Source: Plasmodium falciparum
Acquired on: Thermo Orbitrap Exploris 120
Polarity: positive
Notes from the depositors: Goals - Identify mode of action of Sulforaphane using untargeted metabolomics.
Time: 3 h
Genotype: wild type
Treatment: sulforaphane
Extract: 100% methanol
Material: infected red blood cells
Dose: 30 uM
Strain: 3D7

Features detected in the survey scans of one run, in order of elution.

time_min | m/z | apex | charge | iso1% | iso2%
6.63 | 471.354 | 1.1e6 | - | - | -
6.63 | 738.507 | 2.1e5 | - | - | -
6.65 | 247.135 | 5.9e5 | - | - | -
6.66 | 235.913 | 3.6e5 | - | - | -
6.68 | 263.139 | 1.6e6 | - | - | -
6.68 | 300.278 | 8.2e5 | 2 | 60 | -
6.68 | 493.281 | 2.7e5 | - | - | -
6.68 | 187.126 | 2.2e5 | - | - | -
6.69 | 248.141 | 7.3e5 | - | - | -
6.69 | 403.198 | 5.7e5 | - | - | -
6.69 | 340.273 | 4.1e5 | - | - | -
6.69 | 146.060 | 2.7e5 | - | - | -
6.71 | 247.153 | 7.5e5 | - | - | -
6.71 | 247.155 | 3.3e5 | - | - | -
6.71 | 676.028 | 3.1e5 | - | - | -
6.71 | 999.705 | 2.3e5 | - | - | -
6.71 | 247.166 | 2.0e5 | - | - | -
6.72 | 773.654 | 2.2e5 | - | - | -
6.74 | 383.296 | 2.2e5 | - | - | -
6.75 | 219.134 | 6.1e5 | - | - | -
6.75 | 340.246 | 4.8e5 | - | - | -
6.75 | 680.013 | 2.3e5 | - | - | -
6.77 | 679.481 | 3.3e5 | - | - | -
6.77 | 193.134 | 2.3e5 | - | - | -
6.78 | 213.095 | 2.6e5 | - | - | -
6.80 | 686.201 | 5.2e5 | - | - | -
6.80 | 114.091 | 3.2e5 | - | - | -
6.81 | 87.625 | 8.0e5 | - | - | -
6.81 | 229.182 | 3.6e5 | - | - | -
6.81 | 485.272 | 3.3e5 | - | - | -
6.81 | 547.139 | 2.5e5 | - | - | -
6.83 | 340.273 | 4.8e5 | - | - | -
6.83 | 258.279 | 2.8e5 | - | - | -
6.84 | 644.317 | 2.4e5 | - | - | -
6.87 | 220.118 | 6.7e5 | - | - | -
6.87 | 233.915 | 3.9e5 | - | - | -
6.87 | 645.308 | 2.9e5 | - | - | -
6.89 | 679.549 | 5.6e5 | - | - | -
6.89 | 454.368 | 2.4e5 | - | - | -
6.89 | 679.561 | 2.1e5 | - | - | -
6.91 | 276.196 | 1.2e6 | - | - | -
6.91 | 213.095 | 3.2e5 | - | - | -
6.92 | 268.104 | 7.1e5 | - | - | -
6.92 | 971.673 | 3.4e5 | - | - | -
6.94 | 536.132 | 1.1e6 | 1 | 23 | 15
6.94 | 387.188 | 2.8e5 | - | - | -
6.94 | 340.747 | 2.2e5 | - | - | -
6.94 | 640.588 | 2.1e5 | - | - | -
6.95 | 112.087 | 1.4e6 | - | - | -
6.97 | 72.081 | 1.1e6 | - | - | -
6.98 | 245.095 | 3.0e5 | - | - | -
6.98 | 680.013 | 2.7e5 | - | - | -
6.98 | 158.096 | 2.3e5 | - | - | -
6.98 | 139.050 | 2.1e5 | - | - | -
7.00 | 687.201 | 2.6e5 | - | - | -
7.01 | 700.255 | 2.3e5 | - | - | -
7.03 | 199.181 | 4.0e5 | - | - | -
7.04 | 340.273 | 6.4e5 | - | - | -
7.04 | 145.097 | 4.6e5 | - | - | -
7.04 | 229.182 | 3.0e5 | - | - | -
7.04 | 454.368 | 2.4e5 | - | - | -
7.04 | 213.094 | 2.4e5 | - | - | -
7.04 | 308.091 | 2.3e5 | - | - | -
7.04 | 435.333 | 2.2e5 | - | - | -
7.04 | 279.159 | 2.1e5 | - | - | -
7.06 | 144.982 | 2.1e6 | - | - | -
7.06 | 146.980 | 9.6e5 | - | - | -
7.06 | 88.076 | 9.1e5 | - | - | -
7.06 | 212.090 | 3.7e5 | - | - | -
7.06 | 344.165 | 3.4e5 | - | - | -
7.06 | 513.237 | 2.7e5 | - | - | -
7.06 | 210.197 | 2.6e5 | - | - | -
7.06 | 146.081 | 2.1e5 | - | - | -
7.07 | 95.060 | 1.3e6 | - | - | -
7.07 | 227.168 | 4.0e5 | - | - | -
7.07 | 215.175 | 3.7e5 | - | - | -
7.07 | 251.070 | 3.2e5 | - | - | -
7.07 | 612.557 | 3.1e5 | - | - | -
7.07 | 328.139 | 2.2e5 | - | - | -
7.09 | 215.139 | 2.2e6 | 1 | 12 | -
7.09 | 89.071 | 6.7e5 | - | - | -
7.09 | 340.747 | 2.5e5 | - | - | -
7.10 | 343.161 | 2.0e6 | - | - | -
7.10 | 212.088 | 4.9e5 | - | - | -
7.10 | 424.187 | 2.3e5 | - | - | -
7.12 | 462.851 | 1.3e6 | - | - | -
7.12 | 617.180 | 3.4e5 | - | - | -
7.13 | 234.077 | 9.1e5 | - | - | -
7.13 | 361.139 | 3.9e5 | - | - | -
7.13 | 680.554 | 2.3e5 | - | - | -
7.13 | 428.276 | 2.3e5 | - | - | -
7.13 | 187.108 | 2.2e5 | - | - | -
7.15 | 501.267 | 6.4e5 | 1 | 25 | -
7.16 | 228.196 | 2.1e5 | - | - | -
7.18 | 463.352 | 4.0e5 | - | - | -
7.18 | 99.055 | 3.0e5 | - | - | -
7.19 | 81.045 | 1.9e6 | - | - | -
7.19 | 236.190 | 2.8e5 | - | - | -
7.19 | 699.256 | 2.5e5 | - | - | -
7.21 | 340.246 | 6.3e5 | 2 | 40 | -
7.21 | 727.341 | 3.9e5 | 2 | 96 | -
7.22 | 625.322 | 6.3e5 | 1 | 33 | -
7.22 | 212.104 | 2.3e5 | - | - | -
7.24 | 462.349 | 2.1e6 | - | - | -
7.24 | 331.254 | 2.1e5 | - | - | -
7.26 | 212.100 | 5.1e5 | - | - | -
7.26 | 190.107 | 3.7e5 | - | - | -
7.26 | 250.051 | 3.1e5 | - | - | -
7.26 | 340.774 | 2.1e5 | - | - | -
7.27 | 199.217 | 6.5e5 | - | - | -
7.27 | 585.267 | 4.2e5 | 2 | 76 | -
7.27 | 72.044 | 2.8e5 | - | - | -
7.27 | 679.561 | 2.1e5 | - | - | -
7.29 | 279.093 | 3.5e5 | - | - | -
7.30 | 418.291 | 8.7e5 | - | - | -
7.32 | 423.183 | 1.2e6 | - | - | -
7.33 | 404.276 | 2.6e5 | - | - | -
7.33 | 347.150 | 2.0e5 | - | - | -
7.35 | 298.151 | 6.9e5 | - | - | -
7.35 | 355.223 | 5.4e5 | - | - | -
7.35 | 382.201 | 2.3e5 | - | - | -
7.35 | 776.612 | 2.2e5 | - | - | -
7.35 | 485.334 | 2.1e5 | - | - | -
7.35 | 100.039 | 2.1e5 | - | - | -
7.35 | 703.500 | 2.1e5 | - | - | -
7.35 | 760.539 | 2.0e5 | - | - | -
7.36 | 113.107 | 8.9e5 | - | - | -
7.36 | 395.215 | 8.4e5 | 1 | 21 | -
7.38 | 136.062 | 1.5e6 | - | - | -
7.38 | 235.689 | 7.6e5 | - | - | -
7.38 | 194.084 | 6.8e5 | - | - | -
7.38 | 212.090 | 4.1e5 | - | - | -
7.38 | 245.150 | 2.5e5 | - | - | -
7.38 | 227.170 | 2.3e5 | - | - | -
7.38 | 340.278 | 2.0e5 | - | - | -
7.39 | 128.071 | 5.4e5 | - | - | -
7.39 | 150.112 | 4.0e5 | - | - | -
7.39 | 162.076 | 2.7e5 | - | - | -
7.39 | 526.874 | 2.7e5 | - | - | -
7.39 | 680.013 | 2.6e5 | - | - | -
7.39 | 314.220 | 2.1e5 | - | - | -
7.41 | 212.121 | 1.2e6 | 2 | 24 | -
7.41 | 340.273 | 5.1e5 | - | - | -
7.41 | 374.161 | 2.9e5 | - | - | -
7.41 | 640.587 | 2.1e5 | - | - | -
7.42 | 453.316 | 3.4e5 | - | - | -
7.44 | 86.060 | 2.7e5 | - | - | -
7.45 | 423.235 | 8.6e5 | 1 | 27 | -
7.45 | 255.145 | 5.7e5 | - | - | -
7.45 | 212.102 | 5.4e5 | - | - | -
7.45 | 227.183 | 3.7e5 | - | - | -
7.45 | 373.250 | 2.3e5 | - | - | -
7.47 | 472.176 | 4.8e5 | - | - | -
7.47 | 554.285 | 4.1e5 | - | - | -
7.47 | 419.295 | 2.8e5 | - | - | -
7.47 | 179.035 | 2.1e5 | - | - | -
7.48 | 175.108 | 3.9e5 | - | - | -
7.48 | 1027.719 | 2.7e5 | - | - | -
7.51 | 162.149 | 8.7e5 | - | - | -
7.51 | 413.207 | 6.4e5 | - | - | -
7.51 | 698.526 | 6.0e5 | - | - | -
7.51 | 340.246 | 5.7e5 | - | - | -
7.51 | 227.168 | 3.6e5 | - | - | -
7.53 | 581.297 | 7.5e5 | - | - | -
7.53 | 212.088 | 5.2e5 | - | - | -
7.53 | 578.274 | 2.9e5 | - | - | -
7.53 | 684.581 | 2.7e5 | - | - | -
7.53 | 302.565 | 2.1e5 | - | - | -
7.55 | 998.685 | 8.8e5 | - | - | -
7.55 | 213.178 | 3.7e5 | - | - | -
7.55 | 286.176 | 3.6e5 | - | - | -
7.55 | 582.325 | 2.2e5 | - | - | -
7.56 | 549.748 | 1.8e6 | 2 | 49 | -
7.56 | 114.066 | 1.4e6 | - | - | -
7.56 | 697.522 | 1.3e6 | - | - | -
7.56 | 710.275 | 6.7e5 | - | - | -
7.56 | 279.159 | 2.5e5 | - | - | -
7.58 | 277.062 | 8.3e5 | - | - | -
7.58 | 582.300 | 2.6e5 | - | - | -
7.58 | 116.071 | 2.3e5 | - | - | -
7.58 | 316.260 | 2.0e5 | - | - | -
7.59 | 225.098 | 8.8e5 | - | - | -
7.59 | 352.165 | 6.4e5 | - | - | -
7.59 | 331.254 | 3.6e5 | - | - | -
7.59 | 270.148 | 3.2e5 | - | - | -
7.59 | 493.244 | 3.1e5 | - | - | -
7.59 | 1000.698 | 2.3e5 | - | - | -
7.62 | 409.212 | 1.1e6 | - | - | -
7.64 | 158.118 | 2.3e5 | - | - | -
7.64 | 360.180 | 2.3e5 | - | - | -
7.67 | 435.332 | 2.6e5 | - | - | -
7.67 | 680.014 | 2.4e5 | - | - | -
7.70 | 294.155 | 9.5e5 | - | - | -
7.70 | 272.233 | 4.4e5 | - | - | -
7.70 | 760.980 | 3.0e5 | - | - | -
7.70 | 791.346 | 2.8e5 | - | - | -
7.70 | 277.199 | 2.8e5 | - | - | -
7.70 | 219.097 | 2.6e5 | - | - | -
7.70 | 923.899 | 2.3e5 | - | - | -
7.70 | 90.055 | 2.2e5 | - | - | -
